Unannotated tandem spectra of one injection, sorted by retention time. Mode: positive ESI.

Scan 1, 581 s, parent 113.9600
STRONG (> 40 %): 71.0294 | MEDIUM (10–40 %): 72.9374 80.0346 90.0010 91.0009 | WEAK (≤ 10 %): 55.9349 62.0241 70.0655 71.9296 90.9477 91.9997 96.0808 99.0061 100.0062 100.0243

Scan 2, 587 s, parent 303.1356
STRONG (> 40 %): 157.0626 208.8824 226.8934 303.1347 | MEDIUM (10–40 %): 280.8683 | WEAK (≤ 10 %): 70.9408 81.1010 88.0763 121.0648 128.9120 180.8889 213.1606 230.8449 251.9242

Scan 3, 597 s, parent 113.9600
STRONG (> 40 %): 71.0294 | MEDIUM (10–40 %): 72.9374 80.0346 90.0007 91.0009 | WEAK (≤ 10 %): 55.9349 62.0242 71.9297 90.9477 91.9998 96.0809 99.0060 100.0062 100.0244

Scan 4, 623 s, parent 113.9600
STRONG (> 40 %): 71.0294 | MEDIUM (10–40 %): 72.9375 80.0346 90.0008 91.0009 | WEAK (≤ 10 %): 55.9350 62.0242 71.9296 72.0812 81.9962 90.9479 96.0808 99.0063 100.0060

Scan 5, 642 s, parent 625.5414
STRONG (> 40 %): 625.5419 | MEDIUM (10–40 %): 608.5121 | WEAK (≤ 10 %): 51.0763 89.0598 109.9982 133.0849 194.7939 246.0333 408.1653

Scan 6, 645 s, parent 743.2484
STRONG (> 40 %): 83.0493 409.1261 | MEDIUM (10–40 %): 227.0708 327.1227 357.1094 | WEAK (≤ 10 %): 55.0550 104.8979 128.9534 148.1630 237.9855 252.8105 349.1066 409.1765 410.1306 572.2274 628.9192

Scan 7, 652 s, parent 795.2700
STRONG (> 40 %): 83.0493 409.1255 | MEDIUM (10–40 %): 227.0711 | WEAK (≤ 10 %): 55.0549 95.0669 153.1572 210.1778 251.0667 327.1221 328.2516 349.1046 410.1282 788.8297

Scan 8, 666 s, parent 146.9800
STRONG (> 40 %): 123.9644 124.0150 | MEDIUM (10–40 %): 64.9277 84.9599 | WEAK (≤ 10 %): 88.9531 102.9707 105.9540 118.9678 122.0197 142.0261 146.9813

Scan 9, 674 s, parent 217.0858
STRONG (> 40 %): 175.0391 176.9720 | MEDIUM (10–40 %): 80.9482 128.9508 194.9827 217.0854 | WEAK (≤ 10 %): 55.9349 65.9362 69.0798 88.9685 146.9614 147.0438 150.9693 176.0439 189.0545

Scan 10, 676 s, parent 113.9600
STRONG (> 40 %): 71.0294 | MEDIUM (10–40 %): 72.9374 80.0346 90.0009 91.0010 | WEAK (≤ 10 %): 55.9349 62.0242 71.9296 90.9477 95.0604 96.0808 99.0061 100.0062 100.0244 113.9639

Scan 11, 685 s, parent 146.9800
STRONG (> 40 %): 123.9645 124.0151 | MEDIUM (10–40 %): 64.9276 84.9598 105.9540 | WEAK (≤ 10 %): 88.9528 118.9681 122.0194 124.9681 142.0258 146.9806

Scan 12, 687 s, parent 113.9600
STRONG (> 40 %): 71.0294 | MEDIUM (10–40 %): 72.9374 80.0346 90.0007 91.0008 99.0060 | WEAK (≤ 10 %): 55.9348 62.0244 71.9296 72.0813 90.9477 95.0603 96.0809 100.0059 100.0244 113.9637

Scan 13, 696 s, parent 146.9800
STRONG (> 40 %): 123.9644 124.0150 | MEDIUM (10–40 %): 64.9276 84.9598 105.9539 | WEAK (≤ 10 %): 83.0132 122.0192 142.0257 146.9810

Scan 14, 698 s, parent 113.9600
STRONG (> 40 %): 71.0294 | MEDIUM (10–40 %): 72.9375 80.0346 90.0008 91.0010 | WEAK (≤ 10 %): 55.9349 62.0243 71.9297 90.9477 91.9996 95.0603 96.0808 99.0061 100.0060 100.0245

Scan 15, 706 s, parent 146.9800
STRONG (> 40 %): 123.9645 | MEDIUM (10–40 %): 64.9276 105.9539 124.0150 | WEAK (≤ 10 %): 84.9598 118.9675 122.0194 146.9808

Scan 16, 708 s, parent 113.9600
STRONG (> 40 %): 71.0294 | MEDIUM (10–40 %): 72.9374 80.0345 90.0008 91.0009 | WEAK (≤ 10 %): 55.9350 62.0243 71.9296 90.9478 91.9998 95.0605 96.0809 99.0059 100.0057 100.0245

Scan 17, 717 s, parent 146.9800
STRONG (> 40 %): 123.9645 | MEDIUM (10–40 %): 64.9277 84.9599 124.0151 | WEAK (≤ 10 %): 105.9539 118.9679 142.0255 146.9813

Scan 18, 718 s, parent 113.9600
STRONG (> 40 %): 71.0294 | MEDIUM (10–40 %): 72.9374 80.0346 90.0008 91.0009 99.0061 | WEAK (≤ 10 %): 55.9349 62.0242 71.9296 72.0812 90.9477 91.9997 95.0605 96.0809 100.0058 100.0244 113.9638

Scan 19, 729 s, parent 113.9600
STRONG (> 40 %): 71.0294 | MEDIUM (10–40 %): 72.9374 80.0346 90.0007 90.9477 91.0008 | WEAK (≤ 10 %): 55.9349 62.0242 71.9296 81.9956 91.9997 95.0607 96.0808 99.0060 100.0058 100.0244

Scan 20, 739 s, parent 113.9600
STRONG (> 40 %): 71.0294 | MEDIUM (10–40 %): 72.9374 80.0346 90.0008 91.0009 99.0061 | WEAK (≤ 10 %): 55.9349 59.0609 62.0242 71.9296 72.0811 81.9960 90.9479 92.0000 96.0807 100.0058 100.0245 113.9638

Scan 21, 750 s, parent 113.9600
STRONG (> 40 %): 71.0294 | MEDIUM (10–40 %): 72.9374 80.0346 90.0007 90.9477 91.0009 99.0059 | WEAK (≤ 10 %): 55.9349 62.0242 71.9297 79.0545 91.9997 96.0807 100.0058 100.0242 113.9640

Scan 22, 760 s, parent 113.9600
STRONG (> 40 %): 71.0294 | MEDIUM (10–40 %): 72.9374 80.0346 90.0008 91.0009 99.0060 | WEAK (≤ 10 %): 55.9349 62.0242 71.9296 90.9477 95.0604 96.0808 100.0058 100.0243 113.9635

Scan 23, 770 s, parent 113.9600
STRONG (> 40 %): 71.0294 | MEDIUM (10–40 %): 72.9374 80.0346 90.0009 90.9477 91.0009 99.0061 | WEAK (≤ 10 %): 55.9348 62.0241 71.9296 79.0546 81.9960 91.9997 95.0604 96.0809 100.0059 100.0243

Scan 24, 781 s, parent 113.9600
STRONG (> 40 %): 71.0294 | MEDIUM (10–40 %): 72.9374 80.0346 90.0008 91.0008 99.0059 | WEAK (≤ 10 %): 55.9348 62.0243 71.9296 90.9478 100.0059 100.0243 113.9636

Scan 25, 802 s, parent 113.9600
STRONG (> 40 %): 71.0294 | MEDIUM (10–40 %): 72.9374 80.0346 90.0008 91.0008 99.0059 100.0059 | WEAK (≤ 10 %): 55.9349 62.0242 71.9295 90.9478 91.9996 96.0807 100.0244 113.9637

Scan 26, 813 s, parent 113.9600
STRONG (> 40 %): 71.0294 | MEDIUM (10–40 %): 72.9374 80.0346 90.0008 90.9478 91.0009 | WEAK (≤ 10 %): 55.9350 62.0243 71.9295 91.9998 96.0810 99.0061 100.0059 100.0244 113.9637

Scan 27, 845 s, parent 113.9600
STRONG (> 40 %): 71.0294 | MEDIUM (10–40 %): 72.9375 80.0346 90.0008 91.0008 99.0061 | WEAK (≤ 10 %): 55.9350 62.0242 71.9297 90.9477 91.9996 96.0808 100.0060 100.0244 113.9638

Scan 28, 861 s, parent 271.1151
STRONG (> 40 %): 271.1157 | WEAK (≤ 10 %): 159.8232 192.9109 206.1560

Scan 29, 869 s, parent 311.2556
STRONG (> 40 %): 311.2555 | MEDIUM (10–40 %): 229.0859 | WEAK (≤ 10 %): 89.0050 89.9710 241.9576

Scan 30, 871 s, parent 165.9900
STRONG (> 40 %): 84.9599 | MEDIUM (10–40 %): 102.9704 124.0871 | WEAK (≤ 10 %): 115.9642 120.9810 125.9865 143.9970 148.0871

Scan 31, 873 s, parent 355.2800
STRONG (> 40 %): 355.2828 | MEDIUM (10–40 %): 100.0757 308.8992 | WEAK (≤ 10 %): 90.9771

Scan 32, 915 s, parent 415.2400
STRONG (> 40 %): 119.0858 313.2047 | MEDIUM (10–40 %): 295.1930 331.2164 | WEAK (≤ 10 %): 51.0821 56.9655 63.9031 80.9481 120.0888 131.0020 135.0810 136.0841 314.2092 332.2163 336.2241 337.6773 369.2330 415.2369

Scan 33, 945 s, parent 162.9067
STRONG (> 40 %): 84.9598 139.9823 | MEDIUM (10–40 %): 56.9656 96.0626 105.0335 113.9637 116.9660 121.0161 131.9738 139.0266 140.0298 | WEAK (≤ 10 %): 50.9187

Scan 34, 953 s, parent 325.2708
STRONG (> 40 %): 325.2705 | MEDIUM (10–40 %): 261.8934 | WEAK (≤ 10 %): 77.9514 153.0854 165.2160 225.8149

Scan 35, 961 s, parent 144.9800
STRONG (> 40 %): 121.9663 | MEDIUM (10–40 %): 62.9295 103.9557 | WEAK (≤ 10 %): 59.0609 81.0145 84.9599 85.0398 116.9721 118.9674 122.0193 144.9823

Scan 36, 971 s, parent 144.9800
STRONG (> 40 %): 121.9663 | MEDIUM (10–40 %): 62.9295 103.9557 | WEAK (≤ 10 %): 59.0609 81.0145 84.9599 85.0398 90.0197 116.9722 118.9675 122.0192 144.9822

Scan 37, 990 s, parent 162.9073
STRONG (> 40 %): 84.9598 105.0336 | MEDIUM (10–40 %): 55.9352 90.9770 102.9706 113.9637 117.9798 120.9540 121.0163 122.0714 131.9743 139.0273 139.9824 140.1531

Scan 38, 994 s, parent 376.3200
STRONG (> 40 %): 376.3190 | MEDIUM (10–40 %): 90.9767 | WEAK (≤ 10 %): 51.6386 68.6708 91.7428 96.5914 117.7967 123.3002 150.4508 165.7631 170.2591 374.2541

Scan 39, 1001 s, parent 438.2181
STRONG (> 40 %): 113.9638 141.9588 159.9693 310.1581 | MEDIUM (10–40 %): 55.9349 72.9375 90.9478 113.9763 129.9710 131.9745 131.9870 151.9770 185.9976 266.1683 342.1499 | WEAK (≤ 10 %): 128.9637 133.9660 142.0074

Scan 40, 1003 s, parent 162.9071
STRONG (> 40 %): 84.9600 105.0335 121.0164 139.0268 139.9823 | MEDIUM (10–40 %): 51.0002 60.0423 90.9768 110.0211 113.9639 116.9724

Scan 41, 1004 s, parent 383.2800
STRONG (> 40 %): 383.2756 | MEDIUM (10–40 %): 59.0495 | WEAK (≤ 10 %): 61.9151 107.9661 224.9021 267.3239 280.7171 337.8333 360.2517

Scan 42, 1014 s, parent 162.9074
STRONG (> 40 %): 84.9599 105.0336 139.9827 | MEDIUM (10–40 %): 52.9507 117.9793 121.0163 139.0268

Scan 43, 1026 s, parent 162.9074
STRONG (> 40 %): 84.9598 105.0341 121.0164 122.0720 139.0272 139.9822 | MEDIUM (10–40 %): 69.0934 85.1037

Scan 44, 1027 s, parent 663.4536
STRONG (> 40 %): 383.1411 439.2046 495.2654 | MEDIUM (10–40 %): 327.0780 551.3286 607.3909 | WEAK (≤ 10 %): 57.0703 110.0837 157.1311 315.8318 409.2548 433.7697 501.7404

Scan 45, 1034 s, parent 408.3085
STRONG (> 40 %): 81.0187 184.0734 250.1776 | MEDIUM (10–40 %): 94.0263 150.0890 164.1048 178.1204 206.1514 221.1754 264.2680 266.1724 | WEAK (≤ 10 %): 108.0422 122.0577 136.0736 192.1355 236.1621 248.1623 251.1818

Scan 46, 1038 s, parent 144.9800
STRONG (> 40 %): 121.9662 | MEDIUM (10–40 %): 62.9295 103.9556 | WEAK (≤ 10 %): 59.0609 85.0398 116.9720 118.9674 144.9823

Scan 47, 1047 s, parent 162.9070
STRONG (> 40 %): 84.9599 105.0341 121.0166 122.0717 139.0267 139.9823 | MEDIUM (10–40 %): 75.0842 80.9983 90.9769 100.0249 117.9803 151.9548

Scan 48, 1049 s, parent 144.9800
STRONG (> 40 %): 121.9662 | MEDIUM (10–40 %): 62.9295 103.9556 | WEAK (≤ 10 %): 59.0608 85.0397 116.9721 118.9673 144.9822

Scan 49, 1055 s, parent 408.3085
STRONG (> 40 %): 81.0187 250.1775 | MEDIUM (10–40 %): 94.0264 150.0890 164.1047 178.1204 184.0735 192.1353 206.1514 221.1752 264.2686 | WEAK (≤ 10 %): 86.0967 108.0420 122.0578 136.0732 220.1678 236.1616 266.1721

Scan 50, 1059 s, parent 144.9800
STRONG (> 40 %): 121.9662 | MEDIUM (10–40 %): 62.9295 103.9556 | WEAK (≤ 10 %): 59.0608 85.0398 116.9720 144.9823

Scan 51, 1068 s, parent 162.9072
STRONG (> 40 %): 84.9596 90.9767 105.0335 121.0164 122.0712 135.0907 139.0264 | MEDIUM (10–40 %): 89.9288

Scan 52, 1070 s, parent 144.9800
STRONG (> 40 %): 121.9663 | MEDIUM (10–40 %): 62.9295 103.9556 | WEAK (≤ 10 %): 59.0608 85.0398 116.9721 144.9824

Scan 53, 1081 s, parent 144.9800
STRONG (> 40 %): 121.9663 | MEDIUM (10–40 %): 62.9295 103.9556 | WEAK (≤ 10 %): 59.0609 85.0398 116.9721 144.9823

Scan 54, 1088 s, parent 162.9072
STRONG (> 40 %): 105.0337 121.0166 139.0270 | MEDIUM (10–40 %): 61.9123 90.9768

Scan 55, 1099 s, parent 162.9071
STRONG (> 40 %): 90.9766 105.0336 121.0162 122.0718 122.0838 139.0263

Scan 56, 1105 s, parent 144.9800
STRONG (> 40 %): 121.9662 | MEDIUM (10–40 %): 62.9295 103.9556 | WEAK (≤ 10 %): 59.0608 85.0398 116.9719 144.9823

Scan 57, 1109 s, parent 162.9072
STRONG (> 40 %): 90.9769 105.0337 121.0162 139.0268 | MEDIUM (10–40 %): 75.0741 122.0716 123.0796 127.9632

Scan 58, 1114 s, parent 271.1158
STRONG (> 40 %): 271.1153 | MEDIUM (10–40 %): 135.0030 | WEAK (≤ 10 %): 197.0391 218.0621 225.1100 230.1409

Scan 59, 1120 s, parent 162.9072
STRONG (> 40 %): 90.9766 105.0335 121.0161 139.0266 | MEDIUM (10–40 %): 72.0337 81.0702 97.9989 122.0714 152.1960 162.9078

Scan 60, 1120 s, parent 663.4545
STRONG (> 40 %): 383.1411 439.2025 495.2658 551.3298 | MEDIUM (10–40 %): 57.0704 327.0785 552.3296 607.3943 | WEAK (≤ 10 %): 57.9831 68.0290 72.0248 229.1310 428.3350 464.1421

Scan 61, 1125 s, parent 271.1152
STRONG (> 40 %): 271.1153 | WEAK (≤ 10 %): 64.9777 124.0862 130.9426 135.0031 225.1107 230.1404

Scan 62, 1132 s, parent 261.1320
STRONG (> 40 %): 261.1313 | WEAK (≤ 10 %): 57.0705 58.0656 59.0578 90.9770 107.9673 141.9556 176.0014 194.0109 208.8491

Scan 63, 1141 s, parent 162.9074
STRONG (> 40 %): 90.9768 105.0333 121.0162 122.0712 139.0269 | MEDIUM (10–40 %): 75.8816

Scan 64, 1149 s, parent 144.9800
STRONG (> 40 %): 121.9663 | MEDIUM (10–40 %): 62.9295 103.9557 | WEAK (≤ 10 %): 59.0609 85.0398 144.9824

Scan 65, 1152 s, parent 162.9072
STRONG (> 40 %): 105.0337 121.0161 122.0717 139.0265 | MEDIUM (10–40 %): 78.0893 81.0335 90.9768 113.9640 118.9947 122.0833

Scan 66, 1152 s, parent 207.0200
STRONG (> 40 %): 115.9643 | MEDIUM (10–40 %): 80.9481 84.9599 124.0872 133.9747 148.0871 165.1140 165.9915 166.0981 184.0018 | WEAK (≤ 10 %): 73.0652 83.0606 143.9969 147.0810 149.0603 149.0720 156.9911 190.0975

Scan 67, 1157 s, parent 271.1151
STRONG (> 40 %): 271.1152 | WEAK (≤ 10 %): 76.0474 124.0875 135.0033 135.1629 148.0871 157.0641 230.1404

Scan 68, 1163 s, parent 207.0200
STRONG (> 40 %): 115.9642 | MEDIUM (10–40 %): 80.9481 84.9600 133.9748 165.1139 184.0025 | WEAK (≤ 10 %): 58.0656 83.0608 116.9724 124.0871 143.9971 147.0806 148.0871 149.0602 156.9910 165.9912 166.0975 190.0975

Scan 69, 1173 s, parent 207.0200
STRONG (> 40 %): 115.9643 | MEDIUM (10–40 %): 80.9481 133.9748 148.0866 165.1136 184.0016 | WEAK (≤ 10 %): 83.0606 84.9600 116.9722 124.0871 149.0602 156.9910 165.9909 166.0982 190.0976

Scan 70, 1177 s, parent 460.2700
STRONG (> 40 %): 119.0858 | MEDIUM (10–40 %): 90.9769 135.0804 | WEAK (≤ 10 %): 52.8953 80.9480 108.9203 120.0891 184.8889 449.2985

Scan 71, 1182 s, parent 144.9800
STRONG (> 40 %): 121.9663 | MEDIUM (10–40 %): 62.9295 103.9556 | WEAK (≤ 10 %): 59.0609 85.0398 144.9823

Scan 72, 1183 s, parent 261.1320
STRONG (> 40 %): 261.1315 | MEDIUM (10–40 %): 58.0656 194.0109 | WEAK (≤ 10 %): 54.9456 90.9768 107.9672 141.9338

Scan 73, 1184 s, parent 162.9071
STRONG (> 40 %): 90.9768 121.0164 139.0270 | MEDIUM (10–40 %): 62.9824 104.0131 105.0335 113.9639 116.9719 117.9800 121.0757 122.0714

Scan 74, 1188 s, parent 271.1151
STRONG (> 40 %): 271.1151 | MEDIUM (10–40 %): 135.0032 | WEAK (≤ 10 %): 93.1060 97.0148 124.0872 184.8895 225.1100 230.1402

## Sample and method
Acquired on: Q-Exactive plus
Run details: method: MS1 resolution 17K, TOP4; run type: standard; material: NIH standard mixture; dose: concentration level 3
Project: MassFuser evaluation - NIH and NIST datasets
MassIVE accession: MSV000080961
